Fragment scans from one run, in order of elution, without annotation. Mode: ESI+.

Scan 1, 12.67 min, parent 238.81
m/z	intensità
146.96	336
162.78	10000
205.93	2920
219.98	4280
220.69	1914
224.55	387

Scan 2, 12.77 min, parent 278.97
m/z	intensità
148.77	9805
180.68	1202
203.83	4558
204.52	10000
229.49	438
234.83	872
249.84	387

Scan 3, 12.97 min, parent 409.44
m/z	intensità
278.52	1404
284.32	472
315.33	466
320.85	718
336.47	1611
350.24	1115
365.52	1532
377.53	10000
392.40	341
394.77	3760
395.46	9150
400.36	1156
400.96	553
409.21	1589

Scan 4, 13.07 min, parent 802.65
m/z	intensità
712.83	9722
736.19	1785
758.83	3923
781.98	1328
785.85	10000
802.71	4148

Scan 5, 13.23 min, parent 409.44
m/z	intensità
128.27	2639
171.97	683
262.02	1338
351.73	2300
364.54	1056
377.48	7358
380.61	778
390.77	1278
391.41	1582
394.04	1411
395.47	3225
399.74	1414
409.23	10000

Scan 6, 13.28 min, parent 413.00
m/z	intensità
156.20	144
226.38	138
227.88	236
229.99	58
267.17	461
300.71	1142
302.07	291
307.62	118
326.06	266
333.58	543
354.67	57
377.79	394
379.89	408
394.79	484
398.69	118
412.88	10000

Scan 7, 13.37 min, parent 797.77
m/z	intensità
451.71	3077
562.65	2305
568.78	2121
681.88	10000
696.06	1043
752.86	4272
760.01	1802
760.89	2143
796.10	7897

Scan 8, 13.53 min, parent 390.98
m/z	intensità
112.52	310
120.71	331
148.90	10000
162.84	310
166.71	4600
259.84	390
260.47	1372
278.01	320
278.67	6973

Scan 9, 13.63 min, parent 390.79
m/z	intensità
112.46	477
148.88	10000
166.70	5439
260.33	1565
278.66	6792

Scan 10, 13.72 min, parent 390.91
m/z	intensità
148.90	10000
166.68	3972
260.48	1447
277.97	643
278.70	5630

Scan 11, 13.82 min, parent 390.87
m/z	intensità
112.62	429
148.88	10000
149.53	436
166.68	4619
260.43	1218
278.65	6396

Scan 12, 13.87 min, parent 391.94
m/z	intensità
112.39	404
148.88	10000
149.82	325
166.68	4927
260.35	3618
278.61	8750
279.69	440

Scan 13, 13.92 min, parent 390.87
m/z	intensità
148.89	10000
162.85	308
166.67	6138
260.38	2319
278.03	717
278.71	7354

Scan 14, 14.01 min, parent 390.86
m/z	intensità
148.89	10000
166.66	5713
260.36	2057
278.62	6523

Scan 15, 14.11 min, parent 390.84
m/z	intensità
148.91	10000
166.67	4399
260.38	1302
278.62	6641

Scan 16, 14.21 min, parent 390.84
m/z	intensità
112.52	629
148.90	10000
162.87	458
166.67	5439
180.65	349
259.70	372
260.45	1759
277.69	329
278.70	8647

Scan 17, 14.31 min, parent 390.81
m/z	intensità
148.90	10000
166.72	5107
260.29	1181
278.62	6826

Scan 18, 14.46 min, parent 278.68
m/z	intensità
148.90	10000
150.00	1107
163.15	376
166.64	4758
180.78	385
196.07	380
202.72	637
204.51	7437
222.59	1012
246.98	651
250.68	313
279.06	388

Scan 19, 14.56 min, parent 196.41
m/z	intensità
119.93	498
152.45	1034
160.76	996
163.54	10000
164.54	942
167.68	1741
168.69	723
176.68	892
178.13	567
179.08	522
181.53	3137
184.72	390
196.68	734

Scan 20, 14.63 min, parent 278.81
m/z	intensità
148.88	6841
166.68	1225
203.14	488
204.41	10000
222.35	468
232.63	836

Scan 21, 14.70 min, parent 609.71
m/z	intensità
221.07	732
238.52	928
266.84	972
269.17	1687
298.43	2263
354.81	10000
370.17	651
385.76	1791
386.56	1488
450.73	648
465.74	370
560.26	3931

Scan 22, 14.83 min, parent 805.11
m/z	intensità
300.62	779
413.05	10000
414.00	7158
761.83	1978
770.62	584
805.37	344

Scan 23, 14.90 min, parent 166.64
m/z	intensità
80.78	1119
92.77	2681
104.83	4380
119.68	684
120.41	860
122.70	2101
133.69	1066
134.75	8237
137.29	2795
138.68	542
148.76	10000
152.01	762
152.63	6406
166.80	6934

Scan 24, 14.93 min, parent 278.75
m/z	intensità
144.75	598
148.78	5229
166.73	828
202.36	468
204.49	10000
222.83	958
248.42	570
264.30	413
278.43	645

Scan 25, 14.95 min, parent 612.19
m/z	intensità
238.31	456
282.38	328
284.77	536
285.81	1652
286.80	1125
298.59	936
300.03	2959
312.30	839
354.93	3044
355.78	4570
356.69	10000
372.97	850
374.79	891
388.37	2546
402.79	823
416.68	738
448.18	1002
541.85	2590
578.73	1688
612.26	626

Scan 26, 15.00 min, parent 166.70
m/z	intensità
119.91	2517
124.21	512
134.75	3625
138.76	314
148.77	10000
152.48	1697
164.59	1091

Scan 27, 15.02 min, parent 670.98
m/z	intensità
385.05	948
555.30	5874
572.96	509
625.36	1600
652.49	4026
671.12	10000

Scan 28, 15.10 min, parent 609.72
m/z	intensità
237.93	1411
238.93	447
241.90	1503
264.56	800
266.86	779
268.59	2230
284.60	4756
298.58	5903
325.99	499
354.81	10000
372.45	616
385.84	1383
386.54	2089
546.70	1407

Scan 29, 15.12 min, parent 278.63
m/z	intensità
119.98	696
136.81	317
137.84	658
148.87	5249
166.60	1470
180.73	467
203.14	1345
204.50	10000
222.72	819
243.08	323
260.86	481

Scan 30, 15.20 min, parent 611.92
m/z	intensità
223.07	2500
252.92	407
265.31	3682
284.72	5488
285.62	3301
298.55	3743
354.70	10000
355.68	2842
356.84	5981
370.62	2913
388.35	1615
402.98	1057
432.30	3423
448.75	1737
488.97	1208
555.00	2166
578.57	951
580.27	2844
612.32	4607

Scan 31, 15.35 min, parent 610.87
m/z	intensità
268.00	3104
281.08	606
284.58	4386
285.76	4493
295.64	435
298.52	4842
299.57	5569
354.68	10000
355.67	8946
364.24	988
369.88	1394
371.48	409
372.36	575
386.44	3389
387.66	5980
401.70	371
415.74	927
419.01	675
460.76	1013
576.23	3035
577.53	1222
592.13	524
611.04	1671

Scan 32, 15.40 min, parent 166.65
m/z	intensità
106.74	755
110.76	1774
120.75	944
134.59	10000
138.85	654
148.95	9883
151.96	1803
152.64	2520
166.79	1962

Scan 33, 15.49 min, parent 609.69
m/z	intensità
218.98	495
266.89	1373
269.08	3347
280.74	652
284.66	2021
298.37	482
354.80	10000
372.73	747
386.44	4551
483.00	494
488.78	1262
505.67	571
551.66	2252
590.60	921

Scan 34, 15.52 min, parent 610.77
m/z	intensità
266.46	385
269.97	373
284.43	1219
285.77	607
298.62	1935
354.79	10000
355.72	1886
370.86	667
385.87	654
386.91	814
387.66	613
576.17	323
608.48	503

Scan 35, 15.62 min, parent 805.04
m/z	intensità
412.99	10000
414.01	7300
640.29	1956
795.06	594

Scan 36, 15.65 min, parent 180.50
m/z	intensità
120.94	1130
122.71	740
148.43	330
160.77	1276
162.68	10000
164.44	1366

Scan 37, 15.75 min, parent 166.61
m/z	intensità
104.76	3206
120.24	431
124.76	1508
133.51	4294
134.76	7358
136.94	714
145.78	1353
148.92	4346
151.05	1952
152.33	6084
166.38	10000

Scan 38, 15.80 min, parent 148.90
m/z	intensità
58.73	1067
72.94	1469
86.91	751
104.96	1194
116.45	10000
120.28	383
134.39	3242
148.68	8882

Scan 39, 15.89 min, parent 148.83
m/z	intensità
92.87	446
103.04	490
116.46	10000
130.95	442
134.47	570
149.00	2131

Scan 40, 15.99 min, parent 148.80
m/z	intensità
58.35	561
91.83	807
116.59	10000
119.59	621
134.47	2273
148.98	8389

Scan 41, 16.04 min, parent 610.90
m/z	intensità
239.15	1968
266.86	2527
268.04	775
268.80	1065
281.22	897
284.96	1097
285.83	1323
298.41	4909
299.62	1020
354.72	10000
355.80	9894
370.80	1635
372.16	1295
373.49	768
386.41	1605
387.45	4001
482.81	569
489.00	1875
566.78	580
592.26	2055
611.00	3647

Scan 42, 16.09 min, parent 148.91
m/z	intensità
116.46	10000
130.92	388
133.27	707
134.35	3047
147.38	1753
148.73	8721

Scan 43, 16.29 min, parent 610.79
m/z	intensità
218.50	432
238.42	648
248.46	728
266.91	637
268.57	394
284.50	2035
285.86	787
298.57	1541
299.59	414
321.76	348
354.80	10000
355.84	4575
370.21	665
372.53	354
386.40	2795
387.16	305
400.62	463
402.00	306
577.19	315
592.41	530
611.13	1576

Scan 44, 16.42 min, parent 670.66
m/z	intensità
514.68	1318
590.96	2812
636.81	600
670.63	10000

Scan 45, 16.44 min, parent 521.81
m/z	intensità
167.59	2100
239.62	8438
300.36	4910
310.43	1146
326.62	3359
333.63	2078
359.04	1547
364.86	9819
365.58	532
394.69	2874
409.22	5474
409.92	10000
476.03	4612
502.47	4102
503.97	2070
507.09	3391

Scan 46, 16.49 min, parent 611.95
m/z	intensità
270.77	1111
282.82	2542
284.62	5112
286.47	3350
298.73	670
300.47	3162
354.78	10000
355.93	4368
356.71	9922
368.73	955
374.42	1990
386.78	4219
387.80	2634
388.56	1061
578.68	686
592.08	547
594.46	635

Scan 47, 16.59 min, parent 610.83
m/z	intensità
269.66	718
284.71	471
285.75	396
298.41	1215
354.75	10000
355.85	4287
371.97	660
386.22	2744
387.31	659
425.27	1113
576.82	603
592.60	1530

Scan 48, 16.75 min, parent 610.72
m/z	intensità
238.23	435
284.68	874
296.91	346
298.40	931
326.22	327
354.77	10000
355.95	558
370.75	626
372.40	742
385.59	414
386.39	1888
576.47	586
584.10	386
592.72	361

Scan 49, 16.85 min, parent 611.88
m/z	intensità
228.84	1108
239.44	1192
253.17	926
267.19	2219
281.08	1072
281.89	1274
284.80	1421
286.51	388
298.49	940
299.77	544
300.84	2409
313.89	676
354.81	10000
355.85	4396
356.78	9618
365.20	1150
371.73	7051
372.80	1238
386.71	2525
388.89	918
416.76	1088
418.51	532
428.25	1275
434.09	678
489.39	621
611.68	1692

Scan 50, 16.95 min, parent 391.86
m/z	intensità
112.58	690
148.92	10000
162.84	339
166.68	5195
180.59	419
260.25	3308
278.62	9683

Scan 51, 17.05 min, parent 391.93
m/z	intensità
112.65	436
148.89	10000
162.96	575
166.67	4229
180.68	406
259.32	527
260.40	3284
278.68	9824

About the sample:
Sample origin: Pseudomonas aeruginosa
Mass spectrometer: LCQ Advantage
Preparation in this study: Culture extracts fractionated into seven fractions (A-G), each run in triplicate; LC-MS/MS on an LCQ Advantage ion trap.
Run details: treatment: untreated; strain: PA14
Project: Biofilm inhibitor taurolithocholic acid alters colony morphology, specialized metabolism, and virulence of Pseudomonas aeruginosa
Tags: Bile acids, biofilms, taurolithocholic acid
